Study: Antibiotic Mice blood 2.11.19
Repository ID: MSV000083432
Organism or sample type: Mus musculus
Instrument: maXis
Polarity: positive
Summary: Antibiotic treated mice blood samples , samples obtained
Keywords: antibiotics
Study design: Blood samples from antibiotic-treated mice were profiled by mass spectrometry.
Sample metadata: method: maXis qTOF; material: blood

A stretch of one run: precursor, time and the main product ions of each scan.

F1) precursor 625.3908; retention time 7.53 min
184.036 5
184.073 100
185.074 5
212.916 2
243.940 3
267.943 2
269.932 3
290.928 2
291.935 2
292.921 2
331.950 3
351.967 4
373.954 2
393.974 8
413.978 4
415.974 4
455.991 3
475.994 7
477.987 9
478.988 2
540.010 14
541.006 3
558.016 6
622.028 99
623.031 24

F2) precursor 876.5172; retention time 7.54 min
86.095 6
184.049 16
184.073 100
185.076 15
207.995 6
257.102 6
297.988 6
333.178 6
341.297 6
342.169 7
367.120 7
384.053 6
496.353 7
567.376 8
679.138 6
738.415 6
846.552 6
857.526 7
858.462 6

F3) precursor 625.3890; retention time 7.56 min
86.094 3
99.043 2
173.076 2
184.072 41
341.309 3
353.962 3
413.963 3
415.974 4
439.334 5
440.336 2
457.004 2
477.979 5
478.990 3
540.007 12
541.012 3
558.019 6
559.026 2
621.945 7
622.027 100
623.036 30

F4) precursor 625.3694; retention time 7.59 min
99.046 4
184.072 19
185.082 2
341.303 3
351.963 3
373.969 3
393.982 4
415.968 3
439.339 12
455.986 3
475.991 2
477.990 8
540.011 11
541.021 3
558.006 3
558.062 3
559.018 2
622.028 100
623.036 29

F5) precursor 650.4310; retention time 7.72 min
94.050 4
109.099 3
124.043 4
125.000 4
127.007 4
140.068 4
143.006 3
146.984 4
184.071 100
185.072 13
211.092 10
264.262 6
267.261 4
306.971 4
341.300 9
368.126 3
380.090 3
449.386 4
650.439 9

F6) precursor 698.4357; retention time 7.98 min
146.984 14
147.125 6
184.073 100
185.078 7
194.157 7
195.082 5
245.238 6
293.210 6
333.209 5
369.326 5
369.354 20
477.366 5
493.346 5
515.372 19
516.374 6
517.367 8
519.023 5
519.346 7
604.367 5
622.029 5
637.317 6
639.342 9

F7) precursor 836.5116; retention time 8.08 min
125.000 5
171.116 5
184.073 100
186.083 6
263.173 4
274.098 4
340.277 5
462.221 4
469.161 4
472.210 5
602.515 4
648.477 5
649.450 4
649.522 34
650.524 13
651.533 5
774.482 5
778.530 6
779.537 5
780.514 4
836.509 5

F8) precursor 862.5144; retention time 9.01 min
119.060 6
145.104 7
146.984 7
184.073 100
185.078 26
189.125 6
270.228 6
281.187 5
293.211 7
341.300 11
376.268 7
395.311 6
434.319 6
606.169 5
664.403 6
672.523 6
673.499 8
674.516 7
804.552 13
805.558 5
843.624 5
858.561 5
860.556 6

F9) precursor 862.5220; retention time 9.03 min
110.060 5
161.128 5
162.105 7
171.118 5
172.114 6
184.050 14
184.075 100
185.080 22
205.150 5
361.265 6
386.289 6
601.518 10
623.491 5
673.520 7
675.503 5
676.534 6
726.558 8
804.552 6
805.540 6
858.603 6
860.434 6

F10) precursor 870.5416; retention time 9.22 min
86.095 5
165.154 6
184.073 100
185.073 11
247.931 6
267.998 8
284.002 18
322.020 9
329.180 5
338.365 5
407.305 5
739.307 5
753.535 5

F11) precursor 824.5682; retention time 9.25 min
86.096 6
97.065 3
114.058 4
120.966 3
122.109 4
146.982 11
184.073 100
185.076 14
212.910 3
305.979 3
327.194 3
355.173 3
389.251 3
641.466 4
741.444 3
765.502 4

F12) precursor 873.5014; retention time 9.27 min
86.099 4
104.107 8
131.085 5
184.072 100
185.073 8
207.992 9
221.071 4
268.011 7
269.007 8
283.992 12
305.982 11
341.299 7
462.148 4
502.340 4
522.250 5
562.262 6
573.448 5
573.496 6
598.200 4
648.526 4
690.494 4
732.346 5
753.456 5
871.545 5

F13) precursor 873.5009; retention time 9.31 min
140.088 6
145.062 6
146.983 8
155.006 6
184.072 100
185.075 12
186.080 6
207.996 6
268.002 17
283.995 9
284.996 8
305.983 6
322.075 7
341.284 9
370.337 6
426.276 6
562.259 13
563.291 6
732.378 7
770.470 6
812.551 9
813.538 9

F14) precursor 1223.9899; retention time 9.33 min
423.323 100
424.326 25
425.331 7
441.334 19
442.338 6
823.655 14
824.663 8
825.664 3

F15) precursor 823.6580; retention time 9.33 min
145.102 2
148.080 2
184.075 73
185.077 8
193.151 3
205.161 2
206.053 3
284.002 3
303.029 2
307.335 2
351.151 2
385.260 3
403.358 2
423.322 100
424.274 4
424.324 25
425.323 4
426.334 2
441.333 26
442.338 6
637.524 2
736.655 2
819.581 2

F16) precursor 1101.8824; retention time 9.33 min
184.083 2
204.087 3
311.225 3
333.198 6
369.353 23
370.356 15
401.329 2
423.247 2
556.541 4
557.542 2
701.544 100
702.392 2
702.550 42
703.562 16
704.581 2
719.573 4

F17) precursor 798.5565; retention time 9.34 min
81.070 2
184.073 65
185.073 5
401.338 100
402.344 18

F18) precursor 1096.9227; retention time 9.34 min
106.070 5
109.106 7
121.101 6
175.153 5
186.072 5
229.188 5
244.215 6
275.206 10
287.277 6
293.205 17
311.223 26
333.213 7
369.349 100
370.354 33
371.354 10
423.317 5
701.477 6
701.540 45
702.535 6
828.549 5

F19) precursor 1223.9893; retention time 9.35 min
423.323 100
424.329 31
425.333 5
441.335 17
442.340 5
823.659 9
824.664 5

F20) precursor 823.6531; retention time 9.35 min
131.079 3
170.040 2
184.072 56
185.076 6
197.080 2
325.964 3
384.349 2
387.283 2
423.254 2
423.322 100
424.332 18
425.333 4
441.334 26
442.333 5
480.268 2
754.483 2
804.555 3
805.569 2

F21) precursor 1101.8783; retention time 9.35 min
125.128 2
293.211 4
294.212 3
311.221 4
369.346 22
370.355 17
701.545 100
702.437 2
702.549 45
703.466 3
703.557 12

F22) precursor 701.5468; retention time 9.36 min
161.128 2
184.073 100
333.202 44
334.208 6
335.224 4
369.354 5
370.353 2
701.550 18

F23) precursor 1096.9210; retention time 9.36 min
97.101 2
147.113 4
161.132 3
189.166 6
204.086 3
219.207 4
243.217 3
273.263 4
293.209 10
311.222 8
360.997 2
369.352 100
370.354 11
371.355 7
401.343 3
701.547 19
778.529 2
828.546 3

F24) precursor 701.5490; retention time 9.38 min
95.087 2
109.103 2
124.999 3
135.120 3
147.114 3
149.134 3
184.073 100
185.075 3
333.201 44
334.204 10
369.352 3
370.353 3
701.547 10

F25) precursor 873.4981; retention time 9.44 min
86.100 6
87.041 6
99.083 5
109.103 6
110.104 7
142.134 5
151.121 6
173.130 5
184.075 100
234.057 6
268.004 17
283.997 30
305.985 8
306.979 5
322.020 7
369.358 7
420.148 5
437.370 6
515.312 5
520.223 5
562.252 7
563.253 6
599.511 5

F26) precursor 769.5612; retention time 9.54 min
92.060 2
113.098 3
119.085 4
171.121 2
184.073 100
185.076 2
185.134 3
203.178 4
231.015 2
263.240 5
283.088 3
290.265 3
291.267 3
309.298 3
337.274 4
338.243 2
339.281 5
383.330 2
461.190 2
589.487 3
613.516 3
623.523 3
624.505 11
625.522 11
626.522 9
627.537 17
628.533 14
629.563 3

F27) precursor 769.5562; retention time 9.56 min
86.094 3
95.085 5
111.064 3
117.068 4
123.124 3
149.129 4
157.106 4
162.138 3
184.034 3
184.073 100
213.004 3
239.230 4
265.259 4
269.211 3
281.097 3
289.238 4
293.195 3
308.294 4
332.294 3
337.270 3
338.276 5
339.291 5
624.500 6
625.518 18
626.530 5
627.533 15
628.538 8
629.533 3

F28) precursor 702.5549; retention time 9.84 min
125.000 2
184.073 100
185.071 7
223.060 9
225.048 4
266.993 2
285.001 2
299.066 6
300.058 2
333.202 35
334.209 9
341.032 2
355.067 12
356.076 5
357.072 4
359.027 7
360.020 2
445.119 2
702.554 6

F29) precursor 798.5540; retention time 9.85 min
119.086 5
184.073 100
185.077 13
239.238 5
284.987 5
294.312 6
339.276 5
369.356 6
547.376 5

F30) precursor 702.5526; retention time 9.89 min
113.136 2
119.087 2
121.103 3
128.141 2
161.876 3
162.111 2
167.057 5
184.019 4
184.072 100
185.074 4
223.063 4
244.206 3
261.271 2
268.001 2
297.078 4
299.056 5
333.204 41
334.203 7
355.068 8
356.075 5
357.075 4
429.097 4
430.089 3
702.562 9

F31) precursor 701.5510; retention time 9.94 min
147.123 4
175.148 4
176.161 4
184.072 100
185.078 5
196.988 3
205.189 4
215.174 3
216.184 5
223.059 9
225.046 7
230.185 4
243.210 3
287.293 3
299.060 10
333.205 41
334.205 9
335.215 4
336.216 5
355.041 4
355.069 9
359.028 5
369.357 16
370.350 6
370.380 7
429.094 6
450.279 3
701.555 11

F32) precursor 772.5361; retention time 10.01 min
109.106 4
111.121 6
124.128 6
175.146 4
184.074 100
185.074 16
197.010 5
203.051 5
233.011 5
247.016 9
385.272 10
386.274 6
389.268 4
630.524 6

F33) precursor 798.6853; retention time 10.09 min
107.085 8
118.089 11
124.091 6
184.041 7
184.071 100
185.074 6
227.128 5
229.000 7
264.270 14
280.240 6
371.356 7
613.478 7

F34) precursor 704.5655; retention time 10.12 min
86.077 5
109.075 5
119.086 6
142.085 5
181.055 5
184.073 100
186.053 6
223.057 14
281.052 5
284.987 7
333.206 12
335.218 19
336.043 6
355.066 16
356.074 5
359.022 7
370.358 7
371.112 7
701.533 6
702.563 9
704.557 11

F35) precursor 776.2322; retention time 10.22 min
167.058 12
184.073 32
223.064 30
224.065 7
225.043 11
227.026 4
281.048 11
283.050 5
285.009 14
297.082 12
299.062 41
300.067 11
301.057 4
355.069 100
356.071 19
357.066 21
358.060 6
359.029 26
360.024 12
361.024 7
371.100 35
372.098 13
373.080 12
374.077 5
429.087 17
430.086 7
445.118 9
446.118 6

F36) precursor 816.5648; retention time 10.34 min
95.082 5
147.114 7
177.047 5
184.074 100
185.068 12
247.166 6
249.127 5
264.278 7
283.929 11
297.095 6
521.417 6
690.470 6
814.528 7

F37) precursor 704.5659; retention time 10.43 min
96.090 6
109.101 6
161.089 7
167.042 8
184.074 67
247.223 6
299.055 8
333.201 19
334.195 7
335.217 100
336.225 22
337.284 6
355.060 12
356.071 7
357.056 5
359.016 8
361.020 9
369.347 10
383.318 5
701.541 9
702.551 12

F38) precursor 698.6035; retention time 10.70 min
81.073 13
85.032 9
105.079 9
107.096 10
109.106 10
125.139 8
147.109 19
149.123 10
161.137 23
175.133 13
175.148 15
179.192 8
184.038 10
189.159 16
215.175 7
215.205 11
217.192 9
243.203 14
244.211 8
260.201 8
264.240 8
287.300 9
333.182 10
369.351 100
370.343 25
370.365 20
370.406 8
371.318 9

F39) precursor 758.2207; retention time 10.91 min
124.997 6
133.088 8
179.104 5
184.038 11
184.072 100
185.079 12
191.068 5
193.165 5
207.030 5
239.098 19
282.049 5
285.012 5
287.128 5
299.061 18
355.064 11
358.983 8
359.033 18
415.040 5
416.041 5
417.036 5
433.325 6
463.868 5
503.108 8

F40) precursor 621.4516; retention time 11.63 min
193.199 29
247.877 32
271.939 34
290.951 32
373.956 35
477.991 82
540.008 100
621.455 32

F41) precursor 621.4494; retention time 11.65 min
188.006 13
253.111 100
254.105 30
291.007 14
310.025 13
329.973 14
351.954 29
353.961 17
393.978 16
415.963 31
475.992 23
477.975 24
540.000 69
541.015 16
558.029 37
566.404 15
621.452 14

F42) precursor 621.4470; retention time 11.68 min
155.022 39
203.069 53
219.058 80
235.090 33
253.107 39
255.085 26
351.964 33
393.964 31
415.955 24
475.984 55
477.991 38
540.011 100
541.006 28
558.009 27
560.025 33

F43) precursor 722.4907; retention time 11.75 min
180.032 4
261.249 5
369.345 5
383.333 4
420.290 4
425.137 4
439.190 12
440.219 5
494.519 4
495.265 74
496.272 24
497.280 4
551.326 100
552.342 22
553.340 9
607.390 94
608.395 27
663.446 36
664.469 15
665.455 5
685.439 51
686.443 5
719.552 6

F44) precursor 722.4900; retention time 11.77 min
383.151 3
439.200 8
495.265 56
496.270 16
497.260 3
551.327 100
552.330 35
553.328 6
554.333 2
607.387 91
608.394 36
609.396 5
663.453 48
664.454 30
665.466 6
666.455 3
685.437 55
686.434 3
719.544 3

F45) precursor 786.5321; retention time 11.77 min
122.098 3
123.093 7
124.087 100
125.087 10
128.104 2
184.072 8
439.194 3
495.266 10
496.279 6
551.330 13
552.335 6
607.398 16
608.395 12
663.449 13
664.451 8
665.466 3

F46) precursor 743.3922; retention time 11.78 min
80.048 6
184.083 6
367.346 7
383.333 8
551.324 8
607.392 10
663.450 6
685.432 100
686.438 39
687.445 5

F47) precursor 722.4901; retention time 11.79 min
439.201 18
440.208 2
495.264 95
496.223 4
496.269 30
497.270 6
551.328 100
552.330 44
553.339 6
607.391 76
608.336 3
608.395 35
609.401 8
663.452 35
664.453 20
665.457 4
685.311 3
685.435 58
686.442 2

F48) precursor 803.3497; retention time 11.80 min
138.107 9
141.096 6
142.124 4
184.073 100
185.076 8
607.393 5
685.351 7
685.437 47
686.432 13
687.440 9
689.495 5

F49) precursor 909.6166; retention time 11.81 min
124.088 87
125.093 12
217.103 6
226.215 5
243.117 6
244.156 7
247.166 100
248.138 8
248.168 23
249.227 6
250.104 6
250.134 7
253.143 6
300.061 6
685.357 6
685.454 13
686.437 6

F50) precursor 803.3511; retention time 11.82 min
110.096 5
120.970 5
124.996 6
138.104 17
139.096 4
146.984 5
184.071 100
185.072 6
682.517 5
685.433 41
686.431 15
687.445 6
688.456 4
696.324 5
745.464 5

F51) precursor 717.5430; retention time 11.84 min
223.890 5
333.156 8
333.204 44
334.207 18
335.178 6
335.231 9
336.197 5
336.219 7
337.225 5
367.335 5
495.263 14
551.329 18
607.392 12
658.379 5
663.462 5
715.464 5
715.522 55
717.539 100
